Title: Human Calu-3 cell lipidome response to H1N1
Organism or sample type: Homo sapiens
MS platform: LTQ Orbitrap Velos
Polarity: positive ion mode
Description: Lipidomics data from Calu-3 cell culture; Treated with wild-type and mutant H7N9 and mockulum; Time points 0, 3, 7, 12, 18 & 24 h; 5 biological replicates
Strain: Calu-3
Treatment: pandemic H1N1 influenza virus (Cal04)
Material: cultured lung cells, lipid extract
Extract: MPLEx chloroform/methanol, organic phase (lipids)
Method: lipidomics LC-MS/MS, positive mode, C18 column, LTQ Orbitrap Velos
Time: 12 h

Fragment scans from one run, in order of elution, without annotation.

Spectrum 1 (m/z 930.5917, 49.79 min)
912.944: 40.1; 912.234: 100.0; 908.444: 26.8; 887.992: 28.4; 872.798: 21.7; 870.366: 33.2; 831.023: 20.8; 771.606: 15.6; 752.560: 17.2; 674.922: 15.5; 649.377: 20.5; 570.392: 20.8; 562.398: 21.7; 485.507: 15.4; 459.264: 16.3; 456.699: 21.8; 287.029: 68.0; 285.227: 17.5

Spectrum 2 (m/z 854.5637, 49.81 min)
837.870: 11.9; 836.646: 11.3; 831.072: 18.8; 795.501: 71.4; 767.707: 11.9; 753.395: 29.5; 673.422: 22.2; 649.726: 9.7; 634.790: 14.9; 598.395: 16.7; 588.573: 9.7; 570.459: 11.3; 487.514: 14.1; 485.408: 11.0; 480.538: 9.8; 472.448: 15.1; 222.007: 46.4; 184.061: 100.0

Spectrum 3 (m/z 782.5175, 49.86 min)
583.499: 6.2; 509.464: 3.9; 219.171: 3.0; 186.075: 4.7; 185.074: 13.6; 184.071: 100.0; 146.979: 2.6; 124.998: 2.5; 102.054: 12.3

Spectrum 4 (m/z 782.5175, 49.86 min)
764.608: 26.7; 750.797: 9.6; 739.753: 8.1; 738.647: 7.1; 724.395: 7.5; 723.529: 100.0; 722.685: 13.2; 699.195: 12.7; 681.545: 33.3; 663.552: 18.1; 604.495: 7.7; 583.667: 95.8; 565.474: 9.6; 564.583: 23.8; 509.475: 20.9; 186.079: 7.5; 185.046: 10.7; 184.045: 93.4

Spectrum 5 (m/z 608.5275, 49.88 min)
599.396: 51.4; 590.338: 36.3; 576.883: 19.0; 572.680: 36.6; 552.610: 100.0; 551.450: 43.8; 530.578: 39.2; 516.617: 70.4; 496.559: 64.6; 478.418: 58.0; 467.994: 23.5; 467.351: 31.7; 416.950: 27.7; 404.799: 21.3; 266.285: 21.8; 245.110: 23.6; 191.825: 21.9; 114.977: 18.2

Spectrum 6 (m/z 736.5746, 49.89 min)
719.815: 7.7; 718.504: 8.3; 701.685: 4.0; 678.491: 12.5; 582.599: 8.0; 574.505: 6.4; 557.554: 5.3; 483.495: 21.8; 482.420: 100.0; 466.291: 4.1; 464.390: 5.5; 438.805: 4.3; 378.450: 3.9; 353.299: 3.5; 346.654: 3.5; 298.758: 3.5; 283.241: 5.6; 184.064: 17.3

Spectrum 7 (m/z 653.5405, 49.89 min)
653.539: 100.0; 265.248: 16.5; 203.176: 19.5; 149.130: 13.8; 147.115: 13.6; 135.115: 35.1; 133.099: 26.2; 131.084: 18.6; 123.115: 15.8; 121.100: 43.1; 119.084: 35.1; 109.100: 38.1; 107.084: 22.4; 105.068: 29.4; 97.100: 20.4; 95.084: 55.0; 93.069: 32.9; 91.053: 33.8

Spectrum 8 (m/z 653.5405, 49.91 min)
645.310: 34.4; 635.465: 29.4; 597.288: 32.4; 593.445: 28.3; 579.696: 56.3; 509.530: 27.6; 397.299: 76.8; 367.333: 25.1; 342.380: 34.0; 339.237: 100.0; 331.288: 27.5; 321.322: 56.9; 297.326: 25.7; 265.291: 48.3; 215.128: 83.0; 199.133: 32.9; 191.246: 31.0; 173.204: 63.1

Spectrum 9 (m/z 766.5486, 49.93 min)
749.545: 74.3; 748.562: 47.7; 734.546: 8.7; 720.592: 9.6; 714.438: 5.8; 708.589: 5.6; 707.623: 41.3; 668.556: 11.8; 651.559: 5.1; 636.633: 13.0; 626.209: 5.3; 625.523: 100.0; 583.502: 10.3; 577.659: 46.9; 463.417: 7.7; 375.305: 6.8; 341.408: 5.8; 183.943: 40.3

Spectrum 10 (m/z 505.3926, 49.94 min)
498.755: 8.7; 488.398: 37.9; 487.511: 100.0; 473.531: 15.2; 470.345: 7.8; 469.511: 18.5; 461.354: 8.0; 459.459: 8.9; 455.393: 11.1; 447.246: 15.6; 444.997: 7.9; 404.081: 10.5; 393.373: 18.3; 388.943: 12.2; 375.161: 13.9; 293.211: 13.4; 193.179: 9.1; 181.048: 9.3

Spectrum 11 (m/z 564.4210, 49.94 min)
193.014: 17.4; 120.994: 100.0; 111.115: 2.4; 102.984: 22.3; 97.100: 2.6

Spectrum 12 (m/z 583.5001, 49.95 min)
583.500: 44.0; 285.218: 12.0; 279.264: 100.0; 219.171: 21.2; 149.130: 10.7; 135.115: 18.0; 133.099: 12.3; 123.115: 8.1; 121.099: 26.0; 119.084: 20.9; 109.100: 24.0; 107.084: 16.8; 105.069: 14.7; 97.100: 15.2; 97.063: 21.2; 95.084: 43.1; 93.069: 22.9; 91.053: 12.4

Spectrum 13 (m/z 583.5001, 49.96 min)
565.565: 41.1; 547.583: 9.0; 534.252: 6.7; 527.524: 7.6; 509.496: 37.0; 491.488: 27.1; 481.678: 7.3; 467.449: 7.1; 425.500: 9.8; 381.411: 7.3; 301.335: 6.9; 285.232: 26.0; 279.215: 100.0; 277.254: 14.2; 269.190: 25.2; 267.116: 6.8; 219.069: 6.9; 201.166: 9.0

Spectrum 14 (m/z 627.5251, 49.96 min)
341.301: 26.3; 339.285: 25.5; 149.130: 16.4; 147.115: 12.3; 135.115: 41.1; 133.100: 30.9; 131.084: 18.9; 123.115: 20.7; 121.100: 58.1; 119.084: 29.9; 111.115: 12.2; 109.100: 55.6; 107.084: 45.4; 105.068: 29.8; 97.100: 25.1; 95.084: 100.0; 93.069: 65.7; 91.053: 37.0

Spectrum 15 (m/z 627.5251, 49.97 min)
569.118: 2.2; 553.624: 3.4; 517.754: 2.2; 489.211: 2.5; 345.136: 12.1; 341.287: 100.0; 339.915: 3.4; 339.288: 92.9; 337.359: 2.2; 271.231: 8.0; 269.128: 3.4; 233.000: 3.8; 227.224: 2.8; 203.128: 2.5; 171.165: 3.4; 163.095: 3.9; 135.175: 2.4; 133.122: 2.2

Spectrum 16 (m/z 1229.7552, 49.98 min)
1211.565: 46.7; 1210.863: 100.0; 1157.813: 70.8; 1151.879: 80.0; 1115.719: 44.8; 1095.956: 89.7; 1066.121: 42.0; 972.706: 49.2; 947.315: 52.9; 864.728: 56.1; 785.603: 62.1; 736.056: 65.7; 595.828: 47.5; 482.935: 89.8; 424.811: 51.9; 392.787: 61.5; 368.238: 66.3; 367.274: 57.7

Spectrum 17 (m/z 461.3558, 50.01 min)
443.345: 8.1; 405.701: 2.2; 321.195: 23.6; 307.215: 23.7; 303.147: 100.0; 289.156: 92.1; 287.833: 4.6; 155.047: 44.4; 149.038: 8.5; 141.123: 55.2; 99.089: 16.2; 85.086: 14.3

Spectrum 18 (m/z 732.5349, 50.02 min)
721.096: 3.2; 716.380: 3.4; 715.627: 13.8; 714.568: 21.5; 707.558: 2.5; 642.531: 2.4; 635.712: 2.9; 603.099: 6.2; 587.433: 3.9; 575.503: 3.9; 549.691: 3.3; 482.521: 4.9; 461.337: 3.8; 372.394: 3.5; 340.408: 7.4; 186.040: 2.6; 185.036: 29.9; 184.043: 100.0

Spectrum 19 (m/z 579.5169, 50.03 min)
579.517: 100.0; 266.252: 22.1; 265.249: 15.8; 240.237: 12.5; 239.233: 14.0; 149.130: 12.2; 137.130: 12.6; 135.115: 17.3; 124.119: 10.5; 123.115: 24.4; 121.099: 20.7; 111.115: 15.0; 110.103: 21.0; 109.100: 57.1; 98.103: 10.7; 97.100: 34.9; 96.088: 25.4; 95.084: 79.9

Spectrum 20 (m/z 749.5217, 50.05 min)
741.358: 8.7; 732.676: 7.2; 693.354: 13.0; 688.828: 12.8; 609.551: 16.1; 577.587: 100.0; 567.622: 7.0; 480.035: 8.8; 467.392: 11.9; 464.413: 7.5; 408.061: 6.8; 393.182: 8.0; 386.353: 6.8; 365.719: 15.9; 304.275: 6.9; 286.228: 9.3; 185.072: 6.9; 184.026: 27.2

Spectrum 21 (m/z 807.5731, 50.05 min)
589.335: 2.4; 371.173: 3.1; 370.171: 2.7; 222.011: 6.0; 185.074: 12.2; 184.071: 100.0; 124.999: 2.4

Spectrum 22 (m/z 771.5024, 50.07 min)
771.502: 2.3; 599.492: 4.9; 577.511: 19.4; 195.000: 100.0; 184.071: 10.1; 176.990: 2.6

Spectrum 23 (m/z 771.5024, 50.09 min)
753.603: 7.8; 742.559: 2.1; 697.520: 2.2; 617.571: 10.1; 599.516: 100.0; 578.600: 4.3; 577.533: 99.8; 555.513: 2.1; 553.549: 3.1; 552.477: 3.7; 507.394: 2.1; 415.206: 3.1; 194.937: 92.6; 184.082: 4.1; 176.906: 2.9

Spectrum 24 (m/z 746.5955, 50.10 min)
746.594: 22.4; 738.285: 23.1; 732.303: 5.4; 729.762: 23.3; 728.686: 3.9; 727.688: 9.8; 718.196: 6.7; 704.547: 4.8; 703.653: 5.6; 688.701: 5.6; 685.688: 5.1; 648.430: 4.1; 593.286: 3.7; 573.653: 15.9; 490.275: 12.4; 294.212: 5.1; 266.246: 4.9; 184.051: 100.0

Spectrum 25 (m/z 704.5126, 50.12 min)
697.690: 7.4; 687.621: 5.8; 686.683: 9.4; 645.336: 14.4; 633.482: 8.0; 579.336: 11.6; 568.539: 7.1; 547.538: 10.2; 512.665: 4.5; 507.701: 7.8; 500.696: 4.8; 495.302: 5.4; 477.385: 10.0; 463.206: 5.8; 381.320: 4.7; 359.965: 4.5; 184.995: 15.4; 184.072: 100.0

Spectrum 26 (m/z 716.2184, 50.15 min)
698.628: 100.0; 681.172: 45.5; 659.625: 24.7; 658.889: 25.4; 656.637: 42.1; 638.635: 37.6; 620.377: 28.1; 517.607: 15.2; 497.461: 54.5; 469.536: 14.0; 451.530: 26.0; 435.459: 16.7; 403.288: 16.6; 336.356: 29.7; 266.216: 23.7; 184.057: 85.8; 172.055: 16.1; 170.193: 18.1

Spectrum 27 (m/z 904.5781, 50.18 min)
887.682: 100.0; 886.316: 15.3; 869.132: 26.8; 844.597: 20.8; 815.631: 13.5; 804.859: 15.3; 719.786: 9.6; 716.346: 17.4; 621.229: 10.9; 605.458: 23.0; 578.778: 23.0; 573.363: 10.4; 520.488: 13.4; 519.491: 10.2; 457.999: 14.1; 398.467: 13.6; 300.975: 17.6; 272.185: 13.5

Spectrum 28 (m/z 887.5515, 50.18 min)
627.521: 11.2; 605.535: 13.7; 604.520: 4.0; 603.516: 4.3; 343.259: 7.6; 341.300: 22.0; 317.387: 3.5; 288.355: 3.2; 287.235: 9.6; 285.020: 17.8; 284.018: 27.1; 283.015: 100.0; 278.025: 3.6; 269.223: 9.1; 185.074: 6.1; 184.071: 81.8; 146.912: 3.5; 109.933: 3.2

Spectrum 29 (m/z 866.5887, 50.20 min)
857.736: 20.2; 849.752: 20.3; 848.707: 100.0; 830.744: 21.7; 819.285: 15.2; 810.601: 25.7; 808.457: 36.0; 790.738: 16.3; 765.732: 59.9; 681.695: 17.0; 659.591: 17.4; 648.370: 35.8; 609.621: 84.3; 604.511: 14.9; 577.647: 23.7; 542.511: 16.6; 430.270: 19.8; 258.150: 54.1

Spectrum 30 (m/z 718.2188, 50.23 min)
701.033: 6.9; 698.952: 3.2; 685.485: 10.6; 684.799: 7.0; 683.511: 4.5; 659.895: 2.9; 637.268: 3.3; 636.609: 11.2; 602.389: 4.3; 535.248: 5.3; 527.449: 14.9; 517.363: 9.1; 505.547: 5.2; 480.057: 4.4; 429.693: 3.8; 413.390: 4.4; 184.091: 100.0; 179.896: 3.2

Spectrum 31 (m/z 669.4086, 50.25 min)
651.735: 19.0; 649.312: 21.6; 638.579: 75.4; 626.520: 33.0; 613.315: 100.0; 581.042: 24.8; 570.668: 52.0; 555.483: 49.0; 515.949: 19.6; 507.583: 45.4; 506.458: 34.0; 489.376: 77.3; 453.523: 20.6; 442.041: 26.1; 403.483: 38.5; 312.390: 74.4; 311.315: 71.7; 227.154: 20.9

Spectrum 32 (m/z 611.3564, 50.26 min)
555.293: 23.0; 499.232: 100.0; 443.171: 12.7

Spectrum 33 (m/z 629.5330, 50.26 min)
629.534: 100.0; 343.306: 52.5; 342.304: 85.8; 341.300: 37.2; 204.179: 18.9; 203.176: 18.0; 133.099: 19.8; 123.115: 23.2; 121.099: 23.7; 120.087: 17.5; 119.084: 29.4; 109.100: 48.3; 105.068: 26.1; 97.100: 25.7; 96.088: 18.4; 95.084: 81.5; 93.069: 25.8; 91.053: 29.0

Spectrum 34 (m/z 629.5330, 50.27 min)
347.350: 3.1; 343.288: 63.9; 342.292: 100.0; 341.304: 48.7; 271.241: 2.1; 270.273: 4.7; 269.248: 4.2; 204.195: 3.6; 203.060: 3.3

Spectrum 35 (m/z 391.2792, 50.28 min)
341.410: 81.3; 335.281: 27.2; 279.077: 53.1; 273.142: 37.5; 265.257: 69.3; 239.258: 57.1; 234.088: 96.6; 229.082: 63.2; 175.130: 41.5; 149.158: 100.0

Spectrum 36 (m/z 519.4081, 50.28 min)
504.441: 100.0; 503.604: 11.6; 501.479: 86.5; 474.521: 23.0; 469.544: 22.4; 459.384: 30.6; 413.170: 17.1; 393.253: 32.4; 365.145: 12.1; 340.163: 27.5; 287.892: 6.2; 284.274: 33.6; 216.098: 6.9; 211.263: 33.9; 136.142: 15.4; 110.061: 13.9

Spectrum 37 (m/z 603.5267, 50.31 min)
603.525: 100.0; 265.249: 17.7; 247.238: 8.4; 165.161: 5.1; 163.146: 6.2; 151.146: 6.4; 149.130: 10.0; 137.130: 10.9; 135.115: 24.0; 133.099: 4.6; 123.115: 19.1; 121.099: 26.4; 111.115: 10.1; 109.100: 42.7; 107.084: 10.8; 97.100: 23.9; 95.084: 64.8; 93.069: 10.0

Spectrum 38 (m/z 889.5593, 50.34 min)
871.685: 6.2; 871.032: 2.9; 853.762: 3.0; 844.687: 2.9; 831.683: 3.4; 629.541: 100.0; 628.570: 28.1; 627.561: 10.2; 581.516: 2.3; 344.330: 3.3; 343.381: 2.8; 342.387: 2.6; 184.074: 2.6

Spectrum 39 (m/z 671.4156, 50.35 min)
662.419: 19.9; 654.601: 28.2; 653.584: 73.3; 652.826: 30.1; 627.264: 11.3; 615.424: 23.9; 613.450: 52.4; 612.435: 100.0; 611.406: 16.5; 597.542: 9.9; 595.431: 9.3; 533.384: 9.8; 520.309: 10.5; 511.397: 15.9; 428.914: 8.2; 414.446: 11.1; 407.358: 9.0; 360.011: 8.1

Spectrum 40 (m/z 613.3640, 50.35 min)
613.363: 2.7; 557.300: 27.9; 556.298: 5.9; 501.239: 100.0; 500.236: 48.0; 499.233: 4.9; 445.178: 10.0; 444.174: 8.6

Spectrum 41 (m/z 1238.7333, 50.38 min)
1231.543: 17.3; 1203.738: 14.5; 1197.536: 20.1; 1150.727: 100.0; 1058.584: 12.0; 1050.684: 17.2; 1034.784: 21.4; 1027.404: 21.9; 978.688: 21.9; 926.368: 18.7; 923.481: 11.6; 883.026: 49.9; 813.467: 21.0; 779.816: 17.7; 609.725: 13.5; 506.696: 12.7; 498.305: 17.3; 410.920: 30.2

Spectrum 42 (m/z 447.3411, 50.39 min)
431.190: 4.0; 429.413: 12.9; 307.252: 37.8; 289.229: 100.0; 149.088: 4.0; 141.060: 65.9; 99.121: 11.0; 85.103: 8.6

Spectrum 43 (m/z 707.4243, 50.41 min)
186.074: 5.3; 185.074: 17.7; 184.070: 100.0; 124.998: 5.0; 97.075: 61.1

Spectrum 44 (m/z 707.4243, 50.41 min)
690.680: 9.3; 689.574: 16.1; 666.482: 3.6; 639.910: 8.4; 627.659: 3.5; 626.699: 5.4; 531.583: 6.0; 525.899: 6.1; 501.234: 3.2; 483.587: 6.4; 425.508: 4.5; 421.383: 3.2; 375.230: 3.3; 358.425: 5.5; 341.265: 3.5; 186.101: 8.9; 185.063: 24.7; 184.013: 100.0

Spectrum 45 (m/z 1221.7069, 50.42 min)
1204.190: 14.3; 1126.998: 2.5; 1047.575: 5.9; 972.151: 2.9; 966.514: 2.5; 943.750: 2.6; 891.687: 17.5; 841.756: 2.7; 795.796: 9.6; 701.416: 2.8; 675.610: 11.3; 625.297: 3.0; 611.538: 100.0; 555.371: 23.6; 499.382: 33.0; 398.441: 12.4; 361.224: 4.2; 303.829: 2.9

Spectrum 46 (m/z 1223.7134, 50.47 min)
1206.087: 2.7; 1148.304: 2.8; 1120.816: 2.7; 1088.131: 2.6; 858.748: 2.4; 660.688: 2.6; 613.448: 48.2; 612.410: 100.0; 611.422: 49.8; 597.812: 2.2; 557.375: 7.0; 556.370: 33.7; 555.484: 18.4; 534.640: 7.7; 501.208: 4.2; 500.268: 19.0; 499.352: 42.7; 264.156: 2.6

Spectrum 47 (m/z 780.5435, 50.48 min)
767.788: 4.5; 764.687: 5.5; 762.556: 9.4; 721.400: 5.2; 720.490: 11.8; 671.488: 5.5; 664.483: 12.6; 614.567: 2.2; 609.094: 12.3; 608.238: 8.3; 586.694: 14.7; 562.385: 5.6; 512.959: 3.9; 494.178: 3.6; 185.181: 2.2; 184.113: 100.0

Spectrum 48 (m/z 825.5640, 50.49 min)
807.512: 92.0; 804.142: 100.0; 793.246: 23.3; 791.263: 93.2; 789.799: 38.0; 781.632: 36.1; 771.874: 29.7; 770.222: 23.6; 765.452: 29.2; 694.852: 37.5; 597.127: 30.2; 521.880: 54.6; 485.253: 24.8; 467.458: 49.4; 427.201: 27.8; 334.355: 50.2; 286.228: 49.7; 192.191: 36.6

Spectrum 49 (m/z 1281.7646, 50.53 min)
1266.004: 50.1; 1265.178: 34.2; 1236.026: 62.1; 1205.823: 25.9; 1120.018: 24.3; 1110.822: 26.1; 1083.003: 36.6; 1053.269: 65.4; 1039.001: 55.3; 969.772: 27.0; 947.702: 100.0; 946.928: 25.4; 913.990: 47.6; 733.534: 31.6; 726.541: 41.5; 688.200: 34.0; 595.628: 38.8; 511.987: 47.1

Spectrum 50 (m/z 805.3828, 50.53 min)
499.217: 2.2; 222.009: 2.2; 195.033: 60.3; 185.074: 11.6; 184.070: 100.0; 124.998: 2.1; 116.966: 17.2

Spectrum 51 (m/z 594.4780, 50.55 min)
586.320: 20.4; 580.478: 28.5; 576.779: 56.2; 563.668: 14.9; 530.692: 70.5; 521.262: 46.1; 519.423: 35.2; 494.455: 53.8; 488.405: 100.0; 438.480: 35.2; 338.182: 34.3; 296.243: 33.3; 202.223: 46.2; 176.123: 10.4; 156.065: 27.3; 149.049: 36.7; 112.932: 20.5

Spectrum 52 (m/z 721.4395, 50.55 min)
704.702: 4.4; 703.384: 7.6; 686.111: 2.0; 663.609: 4.9; 580.750: 2.2; 536.549: 26.5; 535.666: 2.1; 483.366: 2.1; 186.005: 4.2; 185.004: 22.5; 184.015: 100.0

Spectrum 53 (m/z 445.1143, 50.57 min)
429.084: 2.3; 389.115: 16.0; 388.112: 30.7; 387.108: 4.4; 359.023: 100.0; 342.992: 4.2; 341.013: 64.7; 324.982: 8.9; 312.081: 2.7; 225.039: 12.8; 223.061: 5.3; 167.053: 8.0; 149.043: 44.1; 147.063: 3.9

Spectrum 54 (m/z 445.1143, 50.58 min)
429.798: 2.0; 429.106: 100.0; 389.186: 4.8; 388.323: 2.7; 341.293: 2.1

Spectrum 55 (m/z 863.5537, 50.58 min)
845.827: 53.9; 844.714: 42.7; 820.685: 47.7; 807.636: 64.1; 805.188: 35.8; 804.570: 44.0; 791.608: 100.0; 751.599: 56.3; 720.595: 47.7; 701.847: 64.1; 645.508: 42.8; 565.457: 39.2; 561.365: 37.8; 545.478: 34.1; 512.221: 30.3; 440.306: 33.0; 370.336: 31.8; 359.346: 28.1

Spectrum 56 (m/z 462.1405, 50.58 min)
430.085: 18.1; 360.024: 100.0; 359.024: 35.2; 342.014: 57.2; 341.013: 21.7; 325.984: 4.2; 320.068: 3.4; 271.716: 3.5; 246.730: 3.3; 226.042: 4.4; 225.041: 4.9; 222.023: 3.3; 203.015: 3.4; 197.227: 3.3; 154.024: 4.3; 150.041: 4.7; 149.043: 31.9; 95.084: 6.4

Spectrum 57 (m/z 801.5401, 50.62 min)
783.125: 58.2; 751.240: 26.6; 745.595: 85.9; 729.256: 20.3; 716.877: 69.3; 698.588: 63.2; 684.451: 30.0; 638.610: 32.2; 616.639: 82.3; 532.999: 24.9; 502.182: 60.7; 462.982: 30.0; 433.810: 25.2; 394.093: 19.6; 363.720: 23.7; 215.203: 20.9; 207.903: 37.4; 184.081: 100.0

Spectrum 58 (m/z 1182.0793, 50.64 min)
1165.673: 14.1; 1164.913: 100.0; 953.151: 7.0; 927.513: 5.4; 921.699: 9.0; 846.986: 5.9; 789.885: 8.1; 752.385: 8.4; 749.586: 12.2; 742.627: 5.2; 729.296: 5.6; 701.229: 84.1; 673.181: 24.3; 665.787: 6.2; 601.272: 31.7; 598.681: 5.7; 573.197: 17.7; 430.041: 5.3

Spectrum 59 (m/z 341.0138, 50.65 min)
341.013: 100.0; 326.962: 0.7; 324.982: 33.6; 310.965: 0.8; 285.274: 0.9; 109.100: 0.9; 95.084: 1.1; 91.056: 0.8

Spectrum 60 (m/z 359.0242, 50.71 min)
342.093: 82.2; 322.055: 27.7; 316.784: 18.7; 298.172: 83.5; 289.293: 38.1; 277.302: 20.8; 269.226: 21.7; 265.195: 25.0; 245.267: 21.3; 243.110: 22.6; 231.213: 20.8; 229.159: 39.6; 204.205: 62.5; 197.104: 72.0; 177.195: 36.3; 175.142: 100.0; 147.076: 47.3

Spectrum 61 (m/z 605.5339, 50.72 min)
605.534: 100.0; 265.250: 7.4; 264.236: 5.5; 149.130: 6.6; 137.130: 6.8; 135.115: 12.0; 124.119: 6.5; 123.115: 18.2; 122.103: 6.2; 121.100: 12.0; 111.115: 9.8; 110.103: 11.1; 109.100: 27.9; 107.084: 7.8; 97.100: 17.0; 96.088: 13.4; 95.084: 45.0; 93.069: 7.0

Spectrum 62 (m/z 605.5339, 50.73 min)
587.692: 10.5; 531.533: 40.7; 530.445: 22.6; 322.395: 12.3; 321.289: 22.5; 320.294: 36.4; 319.181: 21.1; 268.281: 17.2; 267.213: 53.9; 266.241: 23.7; 265.332: 100.0; 264.293: 40.2; 263.147: 20.4; 246.307: 12.3; 245.306: 9.8; 163.127: 17.9; 149.112: 15.6; 137.091: 11.1

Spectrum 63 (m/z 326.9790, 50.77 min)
326.980: 100.0; 311.956: 0.7; 310.957: 1.0

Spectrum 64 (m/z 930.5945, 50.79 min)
916.003: 2.7; 912.722: 9.4; 909.921: 10.8; 892.526: 2.4; 872.707: 5.3; 871.628: 2.4; 869.946: 8.1; 827.434: 6.1; 706.521: 13.2; 666.402: 3.5; 618.044: 7.1; 572.462: 2.6; 485.316: 11.2; 390.248: 3.7; 366.284: 2.6; 363.992: 5.2; 322.947: 3.1; 287.010: 100.0

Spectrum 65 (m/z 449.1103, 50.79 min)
363.018: 100.0; 362.020: 30.6; 361.021: 48.4; 360.028: 6.1; 345.009: 64.3; 344.012: 17.4; 343.013: 26.4; 340.998: 10.1; 328.977: 11.2; 326.980: 9.0; 325.977: 9.3; 324.961: 6.6; 225.038: 5.8; 169.050: 7.3; 153.035: 5.6; 151.039: 36.8; 150.041: 10.2; 149.042: 34.3

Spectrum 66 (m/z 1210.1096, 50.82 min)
1193.184: 45.7; 1192.290: 100.0; 1168.291: 22.3; 1166.158: 33.2; 1160.688: 33.2; 1128.929: 45.6; 1112.492: 53.0; 1052.724: 29.4; 1011.126: 52.3; 982.035: 22.6; 808.838: 58.5; 797.459: 58.2; 734.842: 23.4; 728.368: 26.4; 701.209: 31.2; 683.363: 40.9; 677.580: 24.3; 465.311: 25.0

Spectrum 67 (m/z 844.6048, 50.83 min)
520.501: 10.3; 504.507: 7.3; 502.491: 5.3; 490.491: 3.4; 282.275: 13.7; 264.265: 100.0; 256.260: 2.6; 252.265: 13.2; 184.071: 2.4

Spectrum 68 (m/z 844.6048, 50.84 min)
682.605: 9.9; 521.396: 2.9; 520.525: 100.0; 504.515: 19.1; 502.509: 93.2; 490.550: 7.8; 282.314: 2.5; 264.210: 72.3; 256.201: 2.1

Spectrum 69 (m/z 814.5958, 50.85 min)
812.598: 18.2; 798.625: 75.4; 796.789: 100.0; 788.682: 55.9; 775.164: 14.7; 770.722: 31.3; 756.880: 47.3; 754.571: 65.3; 681.481: 73.4; 631.548: 17.4; 620.281: 58.5; 609.111: 17.1; 596.505: 67.3; 531.158: 21.6; 505.242: 26.2; 429.852: 20.5; 345.173: 21.3; 184.148: 65.9

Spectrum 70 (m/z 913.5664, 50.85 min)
770.739: 4.0; 653.539: 31.8; 631.547: 17.9; 629.526: 4.2; 387.283: 7.9; 369.273: 52.9; 341.301: 22.9; 324.969: 4.3; 313.248: 20.5; 295.238: 11.2; 285.019: 14.3; 284.019: 21.5; 283.015: 66.7; 266.247: 3.4; 215.176: 4.4; 185.075: 11.4; 184.071: 100.0; 145.099: 5.4

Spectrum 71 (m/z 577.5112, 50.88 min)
577.511: 100.0; 265.249: 23.3; 247.239: 10.1; 239.233: 13.5; 165.162: 5.9; 163.146: 5.2; 151.146: 7.7; 149.130: 16.4; 137.130: 14.9; 135.115: 33.0; 123.115: 29.0; 121.100: 36.4; 111.115: 19.5; 109.100: 61.3; 107.084: 11.2; 97.100: 34.9; 95.084: 82.3; 93.069: 9.3

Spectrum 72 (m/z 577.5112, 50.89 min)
521.293: 4.9; 503.558: 23.2; 321.297: 19.1; 313.237: 5.7; 297.340: 4.6; 267.243: 10.0; 266.248: 4.9; 265.229: 100.0; 247.307: 24.5; 239.254: 39.4; 237.209: 18.7; 221.222: 5.6; 165.201: 5.2; 163.112: 4.4; 151.144: 6.8; 149.095: 6.5; 137.058: 5.3; 135.008: 11.0

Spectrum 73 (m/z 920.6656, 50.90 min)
844.596: 3.3; 520.501: 43.3; 504.506: 2.6; 502.491: 11.4; 490.491: 4.9; 340.999: 2.5; 282.275: 14.0; 264.265: 100.0; 252.264: 5.1

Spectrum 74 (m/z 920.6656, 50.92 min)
862.573: 51.1; 845.388: 3.2; 844.600: 100.0; 682.595: 2.9; 538.518: 21.4; 520.502: 49.3
